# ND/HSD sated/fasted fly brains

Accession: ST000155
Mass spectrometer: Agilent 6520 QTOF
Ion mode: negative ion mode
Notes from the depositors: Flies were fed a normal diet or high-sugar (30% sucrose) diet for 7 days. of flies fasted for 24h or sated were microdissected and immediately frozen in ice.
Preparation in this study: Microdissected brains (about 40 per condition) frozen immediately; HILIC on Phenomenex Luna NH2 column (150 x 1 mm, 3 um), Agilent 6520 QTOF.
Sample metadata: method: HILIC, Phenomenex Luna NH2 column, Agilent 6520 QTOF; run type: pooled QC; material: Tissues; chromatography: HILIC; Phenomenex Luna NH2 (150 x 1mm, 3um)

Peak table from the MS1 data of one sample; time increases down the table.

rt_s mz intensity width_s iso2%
1638 423.045 1.5e3 6 -
1638 354.116 1.3e3 10 -
1638 581.299 1.1e3 12 -
1638 396.060 1.0e3 10 -
1638 653.299 9.2e2 8 -
1638 665.147 8.5e2 4 -
1638 158.090 7.9e2 7 -
1638 213.021 7.4e2 5 -
1639 519.291 2.4e3 11 -
1639 374.550 2.2e3 8 -
1639 621.333 2.2e3 9 -
1639 1009.359 2.1e3 5 -
1639 461.285 1.8e3 7 -
1639 549.136 1.8e3 9 -
1639 749.110 1.8e3 7 -
1639 383.184 1.7e3 13 -
1639 653.122 1.4e3 7 -
1639 233.059 1.4e3 15 -
1639 425.228 1.2e3 9 -
1639 377.208 1.2e3 8 -
1639 839.430 1.2e3 17 -
1639 1089.789 1.1e3 10 -
1639 366.203 9.6e2 7 -
1639 565.319 7.4e2 4 -
1640 493.286 2.8e3 12 -
1640 609.160 2.6e3 7 -
1640 451.248 2.4e3 10 -
1640 177.498 1.7e3 8 -
1640 407.241 1.4e3 7 -
1640 256.235 1.4e3 7 -
1640 434.258 1.3e3 5 -
1640 342.573 1.3e3 11 -
1640 461.038 1.2e3 11 -
1640 387.052 1.1e3 7 -
1640 192.019 1.0e3 5 -
1640 417.213 9.7e2 10 -
1640 681.325 9.7e2 27 -
1640 1091.125 9.4e2 9 -
1640 455.237 9.3e2 8 -
1640 541.243 7.0e2 8 -
1641 479.276 2.7e3 17 -
1641 319.232 1.5e3 6 -
1641 422.228 1.4e3 7 -
1641 276.111 1.2e3 19 -
1641 561.374 1.0e3 13 -
1641 451.029 1.0e3 5 -
1641 1080.779 9.5e2 6 -
1642 509.173 2.6e3 10 -
1642 1090.792 1.3e3 12 -
1642 274.885 1.3e3 5 -
1642 637.328 1.2e3 15 -
1642 537.298 1.1e3 6 -
1642 593.342 1.0e3 10 -
1642 751.391 9.2e2 25 -
1642 587.304 8.1e2 14 -
1642 624.333 7.4e2 7 -
1642 563.158 7.0e2 8 -
1642 1081.115 7.0e2 8 -
1643 342.070 2.8e3 10 -
1643 623.345 1.6e3 10 -
1643 349.081 1.6e3 6 -
1643 781.370 1.6e3 17 -
1643 431.248 1.2e3 10 -
1643 176.044 1.1e3 22 -
1643 667.326 9.2e2 15 -
1643 811.404 8.5e2 10 -
1643 375.183 7.4e2 8 -
1643 271.153 7.0e2 7 -
1644 256.238 1.1e3 6 -
1644 265.047 1.1e3 10 -
1644 447.270 1.1e3 10 -
1644 397.208 9.8e2 12 -
1644 427.032 9.3e2 6 -
1644 925.066 8.1e2 11 -
1644 567.265 7.8e2 9 -
1644 380.975 7.6e2 5 -
1645 435.244 1.8e3 9 -
1645 781.379 1.6e3 14 -
1645 374.172 1.5e3 9 -
1645 914.392 1.3e3 11 -
1645 259.025 1.3e3 23 -
1645 275.104 1.2e3 15 -
1645 521.279 1.0e3 9 -
1645 685.127 9.9e2 6 -
1645 226.007 8.3e2 10 -
1645 236.906 7.5e2 11 -
1646 923.735 1.8e3 14 -
1646 871.477 1.4e3 9 -
1646 268.094 1.1e3 10 -
1646 199.171 1.1e3 21 -
1646 979.529 9.5e2 9 -
1647 503.302 2.5e3 6 -
1647 210.920 1.2e3 8 -
1647 461.281 1.2e3 10 -
1647 175.951 9.9e2 15 -
1647 171.007 7.5e2 5 -
1648 809.403 2.7e3 17 -
1648 838.439 2.3e3 18 -
1648 315.033 1.6e3 6 -
1648 866.471 1.4e3 11 -
1648 411.216 1.2e3 14 -
1648 186.977 1.2e3 24 -
1648 993.550 1.1e3 13 -
1648 780.472 9.6e2 14 -
1648 933.416 9.6e2 12 -
1648 709.351 8.7e2 28 -
1649 265.148 2.0e3 11 -
1649 924.495 1.4e3 7 -
1649 209.012 1.2e3 45 -
1649 193.054 1.0e3 11 -
1649 439.246 1.0e3 14 -
1649 1007.563 9.5e2 7 -
1649 782.496 9.4e2 17 -
1649 965.518 8.6e2 15 -
1649 249.974 7.5e2 9 -
1650 445.271 2.4e3 9 -
1650 293.891 1.8e3 37 -
1650 350.854 1.3e3 13 -
1650 236.989 1.2e3 9 -
1650 289.036 1.1e3 14 -
1650 487.227 1.1e3 21 -
1650 853.451 1.1e3 14 -
1650 1035.599 9.7e2 9 -
1650 130.055 8.9e2 31 -
1650 137.936 8.8e2 99 -
1650 309.174 8.1e2 7 -
1650 150.936 8.0e2 9 -
1650 359.164 7.8e2 8 -
1651 766.407 9.9e2 10 -
1651 116.961 9.8e2 13 -
1651 297.152 9.4e2 5 -
1651 1021.577 9.0e2 11 -
1652 293.179 2.2e3 10 -
1652 294.996 1.8e3 17 -
1652 176.047 1.3e3 17 -
1652 253.218 1.2e3 8 -
1652 227.201 1.2e3 20 -
1652 136.991 8.6e2 8 -
1652 1049.608 8.2e2 9 -
1652 1063.617 8.0e2 9 -
1652 111.008 7.5e2 65 -
1652 1077.640 7.3e2 6 -
1652 173.109 7.2e2 7 -
1653 893.493 2.9e3 13 26
1653 505.320 2.1e3 9 -
1653 852.451 1.9e3 18 -
1653 241.218 1.4e3 14 -
1653 481.277 1.2e3 6 -
1653 312.982 1.2e3 16 -
1653 493.277 1.1e3 9 -
1653 537.279 1.1e3 7 -
1653 784.509 1.1e3 22 -
1653 517.293 1.0e3 6 -
1653 409.196 9.3e2 7 -
1653 737.380 8.8e2 19 -
1653 485.142 8.1e2 11 -
1654 325.184 2.2e3 11 -
1654 765.412 2.1e3 26 -
1654 311.170 1.6e3 12 -
1654 343.998 1.6e3 29 -
1654 407.047 1.4e3 7 -
1654 390.166 1.1e3 10 -
1654 299.184 9.2e2 23 -
1655 235.101 1.6e3 43 -
1655 693.435 1.3e3 6 -
1655 637.337 1.1e3 11 -
1655 665.350 9.6e2 20 -
1655 695.332 9.6e2 19 -
1655 321.212 9.1e2 12 -
1655 616.467 7.4e2 5 -
1655 821.469 7.2e2 12 -
1656 935.542 2.7e3 11 -
1656 481.203 1.5e3 7 -
1656 460.255 9.3e2 8 -
1656 679.367 8.6e2 17 -
1656 486.861 7.5e2 11 -
1657 853.443 1.1e3 10 -
1657 453.259 1.1e3 8 -
1657 365.166 9.2e2 5 -
1657 773.437 8.0e2 11 -
1657 807.456 7.5e2 15 -
1658 671.464 1.7e3 10 -
1658 175.949 1.3e3 25 -
1658 669.447 1.2e3 9 -
1658 543.281 1.2e3 20 -
1658 963.567 1.1e3 14 -
1658 332.147 8.2e2 11 -
1658 582.985 7.7e2 11 -
1658 308.859 7.3e2 9 -
1659 210.917 2.1e3 20 -
1659 227.108 1.8e3 18 -
1659 166.970 1.5e3 66 -
1659 143.105 1.3e3 38 -
1659 786.525 1.2e3 23 -
1659 793.441 1.2e3 30 -
1659 644.500 1.2e3 9 -
1659 571.306 1.0e3 12 -
1659 339.197 9.6e2 14 -
1659 115.004 9.5e2 63 -
1659 451.264 8.6e2 7 -
1659 795.425 8.5e2 8 -
1659 550.292 8.2e2 12 -
1659 637.323 8.1e2 7 -
1659 536.277 7.7e2 7 -
1659 522.260 6.9e2 9 -
1660 372.970 2.5e3 84 -
1660 294.993 2.4e3 71 -
1660 233.925 2.0e3 33 -
1660 403.556 1.8e3 19 -
1660 673.479 1.6e3 13 -
1660 495.296 1.3e3 10 -
1660 414.884 1.1e3 12 -
1660 564.303 1.1e3 16 -
1660 269.247 1.1e3 10 -
1660 371.979 1.0e3 37 -
1660 565.314 9.3e2 11 -
1660 295.883 9.1e2 62 -
1660 192.067 8.8e2 55 -
1660 367.142 8.7e2 15 -
1660 775.459 8.2e2 6 -
1660 260.919 7.9e2 5 -
1660 285.170 7.8e2 10 -
1660 293.996 7.1e2 27 -
1661 208.072 1.5e3 32 -
1661 350.861 1.4e3 8 -
1661 585.327 1.4e3 37 -
1661 557.295 1.1e3 17 -
1661 515.265 1.1e3 17 -
1661 117.016 1.0e3 16 -
1661 742.535 1.0e3 18 -
1661 347.059 1.0e3 8 -
1661 977.590 9.8e2 11 -
1661 464.976 8.6e2 10 -
1661 172.107 8.4e2 22 -
1661 305.051 7.7e2 11 -
1661 507.276 7.5e2 7 -
1662 699.492 2.2e3 11 -
1662 475.295 2.1e3 10 50
1662 213.145 1.7e3 6 -
1662 229.013 1.6e3 27 -
1662 459.111 1.3e3 13 -
1662 187.095 1.2e3 8 -
1662 114.930 1.2e3 73 -
1662 558.066 1.1e3 23 -
1662 578.317 1.1e3 7 -
1662 195.030 9.3e2 7 -
1662 449.241 7.8e2 8 -
1662 309.856 7.7e2 48 -
1662 593.339 7.4e2 5 -
1663 173.078 1.9e3 115 -
1663 288.952 1.8e3 36 -
1663 312.985 1.2e3 8 -
1663 415.212 8.6e2 8 -
1663 514.281 8.3e2 8 -
1663 318.888 8.1e2 7 -
1663 332.899 8.0e2 25 -
1664 327.061 2.9e3 10 -
1664 214.514 1.6e3 15 -
1664 270.882 1.5e3 36 -
1664 467.289 1.3e3 20 -
1664 265.044 1.3e3 9 -
1664 592.345 1.1e3 11 -
1664 136.988 1.0e3 7 -
1664 429.034 9.4e2 21 -
1664 112.982 8.7e2 10 -
1664 374.856 7.6e2 15 -
1664 296.878 7.5e2 18 -
1665 529.277 1.0e3 6 -
1665 257.926 9.9e2 23 -
1665 171.007 8.9e2 10 -
1665 440.873 8.1e2 19 -
1666 343.999 1.7e3 9 -
1666 238.870 1.4e3 74 -
1666 779.429 1.3e3 14 -
1666 192.024 1.1e3 30 -
1666 533.278 1.1e3 16 -
1666 112.985 9.9e2 9 -
1666 384.833 8.3e2 6 -
1667 343.996 2.1e3 45 -
1667 192.906 1.6e3 9 -
1667 386.035 1.3e3 67 -
1667 237.870 1.3e3 69 -
1667 138.934 9.5e2 18 -
1667 436.214 8.2e2 12 -
1668 299.998 1.8e3 16 -
1668 236.989 1.5e3 14 -
1668 378.991 1.3e3 51 -
1668 351.178 1.2e3 10 -
1668 181.019 1.1e3 8 -
1668 665.365 1.1e3 11 -
1668 416.872 1.1e3 38 -
1668 227.202 1.1e3 25 -
1668 366.930 9.8e2 62 -
1668 312.978 9.6e2 8 -
1668 185.119 9.2e2 17 -
1668 311.900 9.1e2 17 -
1668 728.559 9.1e2 18 -
1668 347.066 8.9e2 10 -
1668 513.283 8.8e2 9 -
1668 534.807 8.7e2 23 -
1668 322.022 8.5e2 5 -
1668 392.854 7.8e2 13 -
1669 196.905 2.2e3 118 -
1669 274.881 2.2e3 108 -
1669 288.950 1.9e3 41 -
1669 350.867 1.4e3 19 -
1669 177.041 1.2e3 25 -
1669 313.892 1.2e3 16 -
1669 397.862 1.1e3 16 -
1669 388.828 9.5e2 47 -
1669 117.017 9.3e2 12 -
1669 271.154 9.3e2 5 -
1669 159.892 9.1e2 32 -
1669 285.164 8.6e2 9 -
1669 377.982 8.4e2 22 -
1669 239.871 8.3e2 21 -
1669 373.972 7.9e2 26 -
1669 225.512 7.8e2 9 -
1669 198.954 7.4e2 14 -
1669 318.890 7.3e2 6 -
1669 340.940 7.1e2 14 -
1670 259.022 1.4e3 27 -
1670 339.986 1.1e3 20 -
1670 226.943 1.1e3 55 -
1670 293.175 9.3e2 13 -
1670 486.856 8.8e2 22 -
1670 359.062 7.3e2 22 -
1670 115.039 7.0e2 13 -
1671 273.882 1.3e3 23 -
1671 397.866 1.1e3 25 -
1671 475.842 1.0e3 22 -
1671 254.920 9.4e2 9 -
1671 468.840 8.3e2 27 -
1673 578.816 7.7e2 31 -
1674 208.074 1.2e3 9 -
1674 354.855 1.1e3 34 -
1674 436.124 1.1e3 35 -
1674 495.289 8.0e2 12 -
1674 518.847 7.8e2 19 -
1675 193.053 1.3e3 12 -
1675 271.160 7.9e2 6 -
1676 486.998 1.5e3 10 -
1676 259.026 1.3e3 6 -
1676 672.452 1.0e3 15 -
1676 563.289 1.0e3 14 -
1677 696.458 1.4e3 13 -
1677 235.098 9.3e2 18 -
1677 145.015 9.1e2 28 -
1677 285.169 7.7e2 14 -
1677 419.007 7.3e2 4 -
1678 218.977 1.2e3 7 -
1678 214.919 9.9e2 13 -
1679 258.037 2.3e3 9 -
1679 415.230 1.2e3 72 -
1679 365.167 1.1e3 7 -
1679 175.949 1.1e3 11 -
1679 236.912 1.1e3 12 -
1679 796.446 1.0e3 15 -
1679 209.015 9.8e2 7 -
1679 330.981 7.9e2 12 -
1680 96.966 1.6e3 52 -
1680 259.022 1.4e3 36 -
1680 152.932 1.1e3 28 -
1680 884.440 9.0e2 16 -
1680 254.919 8.9e2 11 -
1680 145.049 8.9e2 10 -
1680 314.961 8.7e2 19 -
1680 332.892 8.2e2 11 -
1680 275.106 7.8e2 7 -
1680 771.442 7.7e2 9 -
1681 184.988 1.9e3 61 -
1681 809.456 1.8e3 14 -
1681 784.949 1.7e3 10 -
1681 331.140 1.5e3 70 -
1681 721.463 1.4e3 12 -
1681 459.187 9.3e2 24 -
1681 837.448 8.3e2 17 -
1681 237.078 8.2e2 6 -
1681 155.062 8.1e2 26 -
1681 549.274 8.1e2 9 -
1681 265.047 8.0e2 12 -
1681 384.836 7.9e2 15 -
1681 391.862 7.0e2 14 -
1682 811.970 1.5e3 31 -
1682 116.961 1.1e3 12 -
1682 379.061 1.1e3 8 -
1682 493.275 1.0e3 8 -
1682 242.872 9.1e2 51 -
1682 449.284 8.3e2 7 -
1682 145.013 7.2e2 6 -
1682 381.156 7.0e2 11 -
1683 192.907 1.9e3 85 -
1683 725.484 1.8e3 8 -
1683 225.148 1.2e3 15 -
1683 798.960 1.1e3 20 -
1683 185.116 9.9e2 8 -
1683 322.929 8.7e2 33 -
1683 253.920 8.4e2 21 -
1683 771.944 7.6e2 8 -
1683 850.461 7.5e2 31 -
